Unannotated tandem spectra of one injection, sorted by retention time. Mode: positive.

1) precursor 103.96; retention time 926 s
58.0654 100
62.9293 89
60.9578 5
84.9327 4
63.0441 3
60.0809 3

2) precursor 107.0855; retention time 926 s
91.0542 100
107.0855 34
65.0387 31
79.0542 21
105.0698 20
67.0542 4
53.0389 4
92.0620 2
53.0025 1
95.0490 1
62.9900 1

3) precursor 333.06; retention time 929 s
137.0458 100
81.0335 48
110.0350 15
119.0353 9
53.0390 8
94.0400 5
55.0294 4
82.0400 4
112.0506 1

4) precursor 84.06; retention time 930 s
56.0498 100
53.0026 89
53.9977 13
59.0494 4
55.0545 4
70.9442 3
57.9925 2

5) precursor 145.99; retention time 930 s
87.0440 100
60.0810 51
58.0654 4

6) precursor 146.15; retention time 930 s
87.0441 100
60.0810 56
58.0654 5
59.0732 1

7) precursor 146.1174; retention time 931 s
87.0441 100
60.0811 53
146.1176 43
58.0654 4

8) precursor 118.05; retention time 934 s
58.0654 100
59.0732 65

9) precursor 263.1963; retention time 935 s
146.1176 100
87.0441 83
60.0811 42
58.0654 2

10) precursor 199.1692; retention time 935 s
69.0700 100
111.1169 32
55.0546 17
53.0026 11
83.0855 3
57.0702 2
71.0492 2
67.0543 1
53.0390 1

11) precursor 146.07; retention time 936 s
87.0441 100
60.0811 60
58.0654 4

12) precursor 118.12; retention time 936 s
58.0654 100
59.0732 67

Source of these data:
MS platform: Q Exactive
Run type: standard
Method: MS/MS fragmentation, positive mode
Material: metabolite standard mixture 2 (amino acids, organic acids, sugars, lactones, carnitine, choline)
Title: Glasgow Polyomics Metabolite Standards (mainly amino acid, sugar, nucleotide, and TCA cycle metabolism) measured with pHILIC and HILIC gradients
